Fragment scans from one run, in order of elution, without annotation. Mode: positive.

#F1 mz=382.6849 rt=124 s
-----
84.082(11)
110.072(15)
115.038(12)
120.081(16)
127.085(75)
129.101(20)
130.086(19)
147.112(25)
155.081(66)
156.084(13)
167.081(41)
178.049(31)
181.096(13)
183.147(17)
185.092(10)
195.076(43)
196.060(22)
213.086(13)
217.132(29)
221.103(10)
226.156(10)
229.154(100)
230.157(22)
244.165(74)
264.135(11)
270.146(10)
286.175(32)
287.179(9)
-----

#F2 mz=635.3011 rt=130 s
-----
116.071(22)
129.102(14)
136.075(55)
147.078(15)
148.061(12)
173.129(16)
181.096(62)
201.123(17)
209.093(16)
215.139(53)
227.109(11)
244.129(63)
244.163(34)
245.093(15)
245.128(12)
267.114(12)
275.104(17)
292.126(47)
293.128(11)
310.155(19)
326.169(11)
328.164(29)
341.181(100)
342.181(34)
344.176(28)
392.160(26)
393.168(13)
421.170(23)
-----

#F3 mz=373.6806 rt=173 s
-----
84.045(6)
84.081(13)
120.081(17)
129.103(19)
130.086(27)
139.087(12)
147.113(41)
148.042(7)
167.082(72)
168.086(12)
170.117(7)
176.039(7)
178.050(24)
179.057(7)
181.098(7)
195.076(91)
196.080(7)
206.104(6)
217.133(45)
218.138(7)
226.154(12)
227.143(6)
244.165(100)
245.129(7)
245.168(10)
259.074(14)
264.134(27)
265.134(5)
-----

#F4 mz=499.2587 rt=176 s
-----
110.071(36)
129.102(14)
155.093(13)
181.097(17)
183.149(7)
191.081(30)
195.113(10)
199.109(10)
209.093(11)
215.138(10)
217.118(100)
218.121(12)
266.123(23)
296.160(6)
300.146(8)
302.162(7)
314.171(56)
315.173(11)
318.156(14)
346.151(60)
347.154(12)
363.177(46)
364.179(12)
387.203(8)
446.214(28)
447.217(10)
474.209(82)
475.212(20)
-----

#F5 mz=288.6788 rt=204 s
-----
83.061(4)
86.098(3)
93.046(3)
95.061(5)
110.072(100)
111.074(6)
116.071(19)
117.074(2)
130.065(4)
132.044(3)
138.067(4)
158.060(12)
160.075(3)
178.134(46)
179.136(6)
206.128(4)
223.156(34)
224.157(5)
243.149(5)
251.150(13)
252.154(3)
-----

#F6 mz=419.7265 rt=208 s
-----
120.081(15)
127.087(17)
133.061(16)
138.127(7)
155.082(100)
156.084(8)
183.149(58)
184.152(8)
195.114(4)
211.143(5)
213.087(33)
217.133(66)
218.137(8)
224.139(6)
230.114(84)
231.117(9)
240.170(21)
245.128(39)
246.132(6)
252.134(29)
253.137(5)
257.128(5)
302.149(8)
337.223(48)
338.226(7)
365.217(14)
371.207(6)
399.202(19)
-----

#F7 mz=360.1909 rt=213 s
-----
98.060(15)
110.073(19)
116.070(36)
120.081(55)
139.094(13)
142.062(26)
147.107(13)
155.058(15)
158.060(13)
166.086(14)
168.071(15)
169.076(100)
170.078(31)
181.072(14)
184.041(19)
185.072(14)
195.111(17)
197.118(13)
217.130(20)
227.140(12)
263.075(17)
263.138(78)
264.142(14)
277.105(15)
285.151(13)
296.115(14)
314.129(21)
360.193(16)
-----

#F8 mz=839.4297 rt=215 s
-----
155.082(16)
183.149(23)
211.145(8)
217.133(12)
230.114(24)
231.098(18)
245.128(17)
252.133(20)
284.126(7)
326.205(14)
337.223(78)
338.226(14)
360.189(9)
365.218(100)
366.221(17)
399.202(8)
440.248(6)
512.285(6)
514.283(7)
577.295(6)
581.344(9)
594.323(52)
595.311(72)
596.312(24)
609.339(30)
610.340(12)
742.380(7)
839.437(93)
-----

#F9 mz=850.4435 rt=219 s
-----
132.080(16)
167.082(6)
183.149(8)
201.138(42)
211.145(6)
229.133(35)
230.113(39)
231.116(6)
257.127(74)
258.131(11)
264.135(7)
326.205(10)
349.223(21)
360.190(19)
377.217(15)
411.202(33)
412.205(6)
440.249(9)
508.254(7)
524.285(7)
593.342(33)
594.345(9)
606.318(6)
621.339(58)
622.339(23)
623.345(6)
833.420(7)
850.444(100)
-----

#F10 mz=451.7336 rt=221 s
-----
110.072(7)
116.071(5)
120.081(100)
121.085(8)
154.159(11)
167.081(19)
183.150(9)
184.108(5)
195.077(6)
195.149(9)
201.124(10)
203.067(5)
207.113(14)
211.181(15)
212.102(20)
215.138(9)
217.097(14)
217.134(8)
229.154(45)
230.156(8)
235.107(8)
239.174(8)
309.144(11)
332.123(19)
340.222(7)
350.134(30)
435.222(5)
447.184(7)
-----

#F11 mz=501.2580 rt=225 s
-----
120.082(13)
127.087(7)
133.061(12)
136.076(27)
155.082(46)
183.149(33)
204.139(8)
213.086(32)
217.134(21)
218.135(6)
230.113(100)
231.117(11)
233.128(20)
240.169(9)
245.128(19)
252.133(15)
261.123(20)
269.157(7)
301.190(10)
329.186(6)
337.222(24)
338.228(7)
365.218(14)
390.180(5)
399.200(7)
408.191(7)
476.255(6)
484.290(6)
-----

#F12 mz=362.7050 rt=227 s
-----
116.071(74)
117.072(7)
120.080(24)
127.086(24)
138.128(4)
155.081(100)
156.084(7)
158.098(3)
183.149(40)
185.153(4)
188.144(8)
189.100(4)
195.112(5)
217.133(100)
218.136(14)
224.142(5)
240.170(18)
245.128(63)
246.131(11)
252.134(17)
253.135(5)
257.129(6)
263.115(4)
284.139(5)
285.196(6)
302.150(17)
337.222(17)
342.183(7)
-----

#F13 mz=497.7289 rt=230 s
-----
86.094(20)
116.071(100)
120.080(61)
136.076(58)
137.078(19)
155.082(39)
158.043(19)
183.149(45)
185.055(30)
213.084(34)
213.119(23)
215.140(19)
217.131(37)
229.152(49)
230.114(28)
231.060(28)
231.097(29)
233.130(51)
240.117(22)
240.171(25)
244.092(36)
245.125(19)
248.084(43)
252.133(26)
261.125(44)
261.165(23)
337.223(27)
359.117(33)
-----

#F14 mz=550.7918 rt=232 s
-----
120.081(4)
127.086(4)
133.060(9)
136.076(42)
155.081(35)
169.134(4)
183.149(34)
184.152(4)
197.128(4)
211.144(8)
213.086(23)
217.133(27)
229.154(5)
230.113(100)
231.115(11)
235.144(23)
240.170(11)
245.128(15)
252.134(16)
261.122(4)
263.138(12)
326.207(4)
337.223(41)
338.225(7)
365.217(21)
399.202(9)
400.205(4)
439.289(5)
-----

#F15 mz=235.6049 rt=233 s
-----
84.044(6)
84.082(9)
140.050(36)
141.052(3)
167.060(100)
168.065(16)
169.065(3)
185.070(54)
186.075(9)
194.073(2)
195.056(7)
196.055(2)
212.077(4)
213.066(7)
-----

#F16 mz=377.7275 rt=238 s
-----
116.069(3)
120.080(5)
166.086(2)
167.114(5)
169.133(71)
170.136(8)
181.080(2)
184.139(6)
195.112(4)
197.128(100)
198.131(11)
199.139(3)
263.136(11)
279.169(2)
290.137(3)
294.180(6)
295.177(2)
296.196(46)
297.200(8)
298.201(3)
330.170(2)
360.190(4)
365.254(4)
367.268(8)
-----

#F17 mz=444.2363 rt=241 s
-----
116.070(100)
117.073(8)
120.080(24)
127.086(14)
136.076(48)
155.081(55)
156.083(7)
183.150(36)
204.139(13)
217.133(38)
218.135(9)
233.128(35)
234.130(6)
240.168(14)
245.128(35)
246.131(7)
252.133(18)
261.123(37)
290.150(12)
301.191(10)
302.150(15)
318.143(14)
329.182(6)
337.223(23)
365.215(7)
390.183(6)
399.200(16)
408.191(15)
-----

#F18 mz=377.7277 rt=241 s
-----
110.071(6)
116.072(7)
123.057(8)
136.072(8)
144.044(6)
156.077(6)
169.133(73)
170.061(6)
170.138(15)
195.110(17)
196.146(6)
197.128(100)
198.130(21)
217.135(7)
229.154(8)
234.117(6)
245.101(6)
263.140(19)
265.167(6)
279.139(6)
284.134(6)
289.120(6)
291.145(7)
294.181(12)
296.195(37)
321.153(6)
321.182(6)
367.272(11)
-----

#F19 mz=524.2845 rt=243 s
-----
130.065(24)
142.065(7)
155.061(28)
169.076(54)
170.079(9)
181.097(45)
183.148(6)
197.070(15)
215.139(90)
216.142(9)
225.138(53)
226.098(6)
226.142(13)
227.153(6)
229.153(7)
250.153(7)
255.132(8)
266.128(31)
267.130(6)
282.159(70)
283.163(14)
310.154(100)
311.157(19)
395.228(51)
396.230(11)
411.200(39)
412.203(11)
524.283(15)
-----

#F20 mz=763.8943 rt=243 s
-----
130.050(5)
136.075(7)
147.076(18)
183.149(12)
211.142(6)
215.138(5)
217.133(11)
226.119(4)
227.103(9)
229.154(15)
230.114(13)
235.145(7)
244.128(100)
245.130(21)
252.135(5)
263.138(8)
300.114(4)
325.185(4)
326.207(15)
327.209(5)
337.220(18)
357.215(4)
360.190(13)
365.216(17)
366.221(6)
609.335(6)
656.322(10)
657.322(7)
-----

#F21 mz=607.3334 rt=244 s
-----
116.070(6)
133.062(10)
136.075(17)
155.082(14)
169.134(4)
183.149(21)
184.152(4)
185.164(22)
211.143(9)
213.086(22)
213.123(6)
213.159(17)
217.133(19)
229.154(10)
230.113(100)
231.115(12)
240.171(6)
245.128(15)
252.135(11)
337.221(28)
338.224(4)
365.218(20)
366.221(5)
376.221(6)
399.201(6)
408.191(5)
581.342(5)
594.324(7)
-----

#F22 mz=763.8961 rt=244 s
-----
116.071(5)
126.055(4)
130.050(6)
136.076(6)
147.077(26)
155.081(4)
183.148(18)
211.144(8)
215.139(5)
217.130(12)
227.103(6)
229.153(14)
230.113(11)
235.144(5)
244.129(100)
245.129(16)
263.138(10)
325.185(7)
326.205(16)
337.221(13)
341.181(4)
360.191(24)
365.217(10)
413.205(5)
609.332(7)
610.342(6)
656.321(12)
657.323(4)
-----

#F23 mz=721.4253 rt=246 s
-----
116.071(4)
136.075(4)
155.085(4)
183.149(20)
195.113(5)
211.144(17)
215.141(4)
229.155(100)
230.113(6)
230.157(14)
237.132(6)
244.131(11)
255.144(3)
263.140(3)
265.130(8)
283.139(7)
320.161(21)
321.161(3)
326.209(6)
352.200(4)
360.192(7)
361.194(3)
362.182(8)
380.194(8)
433.244(4)
439.292(13)
465.286(4)
493.275(6)
-----

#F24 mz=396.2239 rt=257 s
-----
116.072(20)
120.080(17)
130.047(16)
132.044(19)
155.061(56)
167.060(22)
169.075(30)
176.115(16)
183.090(16)
185.068(20)
195.111(18)
197.095(18)
198.106(15)
211.124(55)
212.130(56)
224.081(41)
225.140(27)
227.103(16)
229.154(18)
244.127(19)
252.148(35)
258.131(16)
317.179(17)
324.207(100)
325.209(26)
326.129(16)
352.200(60)
353.200(16)
-----

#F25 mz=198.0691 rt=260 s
-----
88.032(4)
115.058(4)
116.059(4)
117.055(7)
127.053(5)
129.057(8)
130.066(13)
131.067(4)
140.048(7)
148.016(6)
153.059(10)
154.066(43)
155.068(11)
156.079(5)
165.056(8)
168.068(6)
169.075(12)
170.084(13)
173.028(16)
179.061(11)
180.067(8)
181.075(100)
182.083(69)
183.087(15)
186.037(16)
187.043(5)
188.033(5)
198.070(6)
-----

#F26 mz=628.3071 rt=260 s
-----
116.071(33)
156.081(13)
169.075(12)
183.149(90)
184.153(15)
211.143(78)
212.148(11)
217.129(9)
229.155(71)
231.154(12)
244.130(15)
263.139(16)
274.127(38)
275.114(100)
275.172(10)
276.117(21)
277.125(11)
302.121(36)
303.108(39)
304.106(11)
311.045(11)
326.206(32)
327.209(13)
360.191(24)
399.175(9)
400.161(35)
401.157(11)
625.037(13)
-----

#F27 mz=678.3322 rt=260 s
-----
86.098(8)
116.069(6)
166.055(5)
173.127(5)
183.148(44)
197.128(5)
211.143(40)
212.117(7)
212.144(5)
213.121(5)
215.138(11)
229.153(25)
230.112(11)
240.049(5)
244.127(10)
263.138(6)
325.139(100)
325.199(8)
326.141(15)
326.205(20)
327.210(5)
353.133(42)
353.192(13)
354.130(11)
360.192(17)
450.189(8)
451.196(5)
535.279(7)
-----

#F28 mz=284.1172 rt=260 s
-----
93.066(5)
110.072(9)
115.058(6)
116.046(4)
117.058(8)
120.083(5)
129.103(5)
132.085(6)
140.050(7)
147.089(6)
148.076(4)
151.076(5)
153.022(5)
157.082(4)
167.058(15)
168.067(7)
168.108(4)
185.068(7)
191.036(5)
195.085(5)
196.055(5)
201.100(5)
218.060(4)
245.138(4)
256.095(10)
266.138(5)
281.941(6)
284.116(100)
-----

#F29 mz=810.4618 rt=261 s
-----
98.060(4)
116.068(5)
126.055(7)
169.132(4)
183.150(6)
195.111(6)
197.127(6)
200.139(9)
211.144(6)
215.138(5)
228.135(7)
229.153(11)
230.110(7)
230.160(5)
244.128(7)
263.138(50)
264.142(4)
286.175(4)
308.197(4)
326.204(7)
327.205(4)
337.221(4)
360.190(100)
361.193(25)
427.259(4)
459.254(4)
537.302(4)
638.345(6)
-----

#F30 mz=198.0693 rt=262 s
-----
96.055(5)
111.077(5)
115.052(5)
127.054(9)
129.061(15)
130.064(9)
141.056(11)
143.075(5)
145.063(5)
152.051(6)
153.057(9)
154.065(40)
155.069(8)
156.070(6)
167.058(5)
169.073(14)
170.082(16)
171.083(5)
173.030(19)
174.031(6)
179.060(7)
180.062(10)
181.075(100)
181.110(6)
182.083(62)
183.084(9)
186.038(14)
198.069(13)
-----

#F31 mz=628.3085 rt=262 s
-----
116.070(20)
147.075(15)
155.080(11)
183.148(100)
184.150(20)
187.108(17)
189.040(13)
211.143(91)
212.144(14)
217.121(11)
229.153(49)
230.112(11)
231.123(11)
263.137(12)
274.129(77)
275.112(85)
276.116(17)
302.122(51)
303.109(41)
304.108(10)
311.046(12)
326.206(23)
327.212(12)
337.220(11)
360.191(11)
399.175(13)
400.159(24)
625.029(11)
-----

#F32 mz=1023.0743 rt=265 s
-----
126.057(3)
169.133(3)
183.147(4)
195.113(3)
197.128(3)
227.115(2)
229.153(6)
255.113(5)
256.112(4)
263.138(21)
264.142(5)
283.108(4)
296.192(3)
326.206(3)
340.158(4)
360.190(100)
361.194(20)
362.193(4)
425.245(3)
453.244(4)
459.260(6)
460.257(3)
540.273(4)
635.352(3)
639.348(3)
653.359(10)
654.359(5)
933.535(3)
-----

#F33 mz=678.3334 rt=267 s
-----
86.098(3)
116.070(11)
183.149(57)
184.152(5)
211.144(51)
212.146(8)
215.139(3)
217.126(3)
229.154(16)
230.112(3)
240.050(7)
244.130(3)
255.111(3)
258.061(14)
259.064(3)
263.140(4)
325.140(100)
326.142(20)
326.206(30)
327.145(4)
327.211(4)
353.134(51)
354.136(8)
360.191(4)
450.186(9)
535.271(3)
563.269(5)
678.333(6)
-----

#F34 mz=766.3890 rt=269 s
-----
110.070(7)
183.149(12)
211.126(11)
211.134(8)
217.120(7)
229.152(24)
230.110(10)
230.156(11)
255.112(11)
259.121(74)
260.125(10)
263.138(8)
326.205(16)
337.216(8)
356.176(92)
357.178(29)
360.188(7)
383.227(10)
384.169(63)
385.174(12)
441.187(10)
538.243(18)
539.243(11)
669.334(40)
670.342(23)
671.339(9)
764.330(7)
766.392(100)
-----

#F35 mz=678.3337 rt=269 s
-----
110.070(2)
116.070(12)
183.148(66)
184.151(6)
211.144(55)
212.147(6)
229.153(16)
230.115(2)
230.154(2)
240.051(9)
244.128(2)
258.061(20)
259.066(4)
325.140(100)
326.142(19)
326.206(24)
327.142(2)
327.209(2)
353.134(60)
354.137(15)
355.141(2)
450.186(12)
451.190(3)
535.273(3)
563.268(6)
564.275(3)
678.324(3)
-----

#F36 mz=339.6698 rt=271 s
-----
86.096(5)
95.025(7)
110.071(4)
116.070(19)
135.041(4)
140.049(5)
157.044(4)
163.058(4)
164.047(4)
167.059(28)
185.070(24)
195.054(8)
212.055(10)
212.076(6)
213.064(8)
221.130(5)
230.065(9)
231.124(13)
240.052(34)
254.092(5)
257.077(19)
258.062(69)
259.064(11)
283.093(10)
296.102(11)
307.130(5)
325.140(100)
326.142(19)
-----

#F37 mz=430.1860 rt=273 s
-----
110.072(23)
116.068(10)
129.102(12)
173.072(10)
195.110(14)
199.122(11)
250.202(11)
253.163(13)
254.128(12)
259.125(11)
271.125(12)
272.134(33)
273.135(11)
283.104(11)
300.129(12)
310.147(27)
311.149(19)
319.149(12)
345.666(26)
356.177(15)
359.684(12)
372.678(11)
381.180(12)
381.690(16)
385.692(14)
394.192(100)
394.695(26)
430.186(70)
-----

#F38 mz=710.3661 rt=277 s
-----
129.104(14)
155.078(14)
183.147(28)
211.142(35)
217.117(13)
229.154(60)
230.112(14)
252.148(61)
253.157(13)
263.138(26)
270.084(21)
271.086(14)
274.118(19)
323.182(50)
326.205(57)
351.180(42)
352.180(14)
360.193(16)
382.181(11)
387.199(13)
559.295(11)
567.305(21)
568.304(14)
595.297(20)
596.298(15)
613.318(20)
622.034(12)
710.364(100)
-----

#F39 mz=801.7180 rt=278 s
-----
86.099(19)
120.080(65)
136.075(56)
172.109(16)
181.093(27)
193.096(22)
211.141(31)
215.137(25)
229.154(32)
231.168(36)
232.174(19)
244.131(16)
326.203(19)
360.183(16)
383.228(16)
387.213(100)
388.217(20)
415.196(16)
466.250(45)
472.233(19)
480.249(42)
480.752(20)
494.244(67)
494.743(41)
495.251(17)
529.784(19)
543.776(27)
601.284(23)
-----

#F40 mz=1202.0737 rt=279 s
-----
213.116(11)
229.155(20)
244.093(13)
387.212(100)
388.212(27)
389.219(14)
531.271(16)
987.466(10)
1058.559(30)
1059.555(30)
1060.562(13)
1063.991(14)
1072.534(12)
1073.998(10)
1077.992(12)
1086.556(94)
1086.991(21)
1087.552(77)
1088.557(36)
1143.038(13)
1143.534(13)
1144.031(14)
1171.553(13)
1193.059(17)
1193.562(15)
1194.095(12)
1199.518(16)
1202.071(87)
-----

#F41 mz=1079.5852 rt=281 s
-----
181.094(25)
222.086(31)
229.156(23)
326.207(31)
337.219(17)
360.190(15)
365.214(27)
377.222(17)
378.222(19)
402.175(81)
403.174(45)
487.264(43)
515.259(100)
516.265(40)
577.303(17)
598.297(92)
599.299(29)
711.381(47)
712.375(34)
794.412(38)
795.422(18)
839.417(15)
865.456(43)
866.456(22)
948.486(44)
949.493(24)
1055.547(21)
1079.582(100)
-----

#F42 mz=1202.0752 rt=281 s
-----
112.085(16)
211.141(18)
224.103(24)
229.161(15)
230.111(16)
244.096(13)
244.124(14)
315.174(14)
326.207(20)
328.958(13)
337.182(14)
387.212(59)
388.215(53)
1058.416(20)
1058.550(23)
1059.562(16)
1073.493(18)
1073.539(14)
1086.443(14)
1086.548(100)
1086.989(14)
1087.551(63)
1088.006(12)
1088.557(22)
1121.493(12)
1143.542(19)
1193.067(14)
1202.077(66)
-----

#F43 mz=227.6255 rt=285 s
-----
82.067(9)
84.042(10)
84.079(22)
90.099(8)
97.078(9)
115.960(9)
116.977(16)
125.065(10)
128.044(8)
133.080(13)
140.051(52)
141.047(16)
145.051(10)
155.066(10)
167.061(100)
168.062(15)
169.011(8)
183.051(15)
183.079(9)
184.081(12)
185.071(60)
186.071(20)
193.072(12)
193.105(11)
194.017(10)
195.068(10)
208.085(9)
212.075(10)
-----

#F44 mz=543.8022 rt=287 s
-----
110.073(29)
116.069(49)
120.056(27)
136.074(24)
155.079(27)
183.152(23)
213.062(32)
215.137(49)
217.129(27)
218.085(22)
229.153(100)
230.156(39)
233.138(24)
234.137(37)
250.098(28)
252.076(87)
261.132(57)
268.107(63)
269.110(32)
278.093(40)
279.088(20)
283.104(22)
296.099(47)
312.151(22)
337.164(24)
350.137(24)
353.229(22)
370.174(23)
-----

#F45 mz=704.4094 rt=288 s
-----
84.079(5)
116.067(6)
169.132(6)
197.127(6)
210.112(4)
211.144(5)
229.153(5)
230.115(7)
230.152(5)
235.103(4)
252.149(83)
253.150(14)
326.198(4)
365.232(68)
366.234(8)
393.228(57)
394.231(13)
395.234(4)
462.286(10)
490.283(5)
561.350(33)
562.353(5)
589.346(31)
590.352(11)
591.357(4)
607.356(9)
608.374(4)
704.410(100)
-----

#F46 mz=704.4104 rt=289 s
-----
116.072(14)
147.073(7)
183.149(10)
197.127(11)
198.106(10)
211.143(8)
215.139(9)
217.112(9)
229.157(7)
230.112(8)
252.148(59)
253.153(11)
365.231(44)
366.232(11)
367.238(7)
393.225(44)
394.231(24)
462.279(16)
490.280(13)
498.218(8)
556.277(7)
561.351(21)
562.353(9)
563.373(11)
589.347(43)
590.345(15)
607.352(9)
704.410(100)
-----

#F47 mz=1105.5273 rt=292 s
-----
84.084(9)
147.132(6)
159.066(7)
183.144(10)
203.117(6)
211.040(7)
211.140(6)
229.156(10)
230.110(7)
233.132(9)
244.126(14)
284.117(8)
329.203(6)
360.189(9)
383.223(8)
404.429(6)
494.711(6)
623.723(7)
637.244(7)
641.854(6)
779.987(6)
786.859(6)
831.880(7)
872.302(6)
918.785(8)
981.812(7)
1084.554(8)
1105.527(100)
-----

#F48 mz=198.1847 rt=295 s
-----
78.039(8)
82.064(9)
83.090(11)
95.017(6)
97.971(8)
97.993(7)
98.062(9)
103.055(8)
117.052(6)
120.979(9)
123.087(8)
124.112(17)
126.042(10)
134.944(7)
135.948(7)
138.948(8)
139.086(8)
139.969(7)
153.060(16)
154.070(14)
163.150(15)
167.050(7)
179.070(7)
181.075(9)
188.064(8)
194.087(7)
196.166(13)
198.185(100)
-----

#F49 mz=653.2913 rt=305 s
-----
111.047(10)
116.065(11)
136.077(14)
186.125(9)
211.143(15)
213.066(20)
217.117(42)
218.126(14)
225.071(8)
229.153(21)
244.129(9)
253.087(9)
255.160(8)
281.126(26)
296.104(32)
297.106(12)
298.153(25)
299.149(19)
323.958(10)
324.096(100)
325.099(30)
325.157(8)
326.207(27)
331.171(9)
342.384(8)
437.180(9)
599.056(9)
629.730(8)
-----

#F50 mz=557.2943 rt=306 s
-----
120.083(7)
129.105(16)
131.095(7)
139.086(8)
166.089(10)
170.117(18)
183.149(9)
185.072(9)
195.056(8)
195.111(8)
211.135(7)
229.160(7)
245.075(10)
245.130(9)
263.138(100)
264.112(43)
264.170(13)
265.116(33)
265.179(7)
266.121(11)
266.149(8)
280.143(17)
292.108(28)
293.110(10)
295.163(40)
296.166(8)
360.190(63)
361.194(16)
-----

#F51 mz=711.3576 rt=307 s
-----
116.069(20)
120.083(34)
167.112(18)
183.149(76)
184.146(21)
211.143(100)
229.152(68)
230.115(18)
232.150(20)
243.175(20)
263.138(30)
280.148(27)
290.157(27)
294.121(26)
326.209(34)
327.206(19)
358.166(39)
359.171(28)
360.194(45)
386.159(64)
387.167(25)
458.206(23)
462.253(27)
472.692(18)
500.248(27)
623.252(21)
657.744(18)
709.371(18)
-----

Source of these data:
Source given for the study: environmental samples
MS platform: maXis
Preparation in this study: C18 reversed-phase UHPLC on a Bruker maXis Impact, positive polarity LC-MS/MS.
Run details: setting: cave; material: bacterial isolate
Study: Cave Bacteria Metabolic Profiling
Keywords: Cave Bacteria
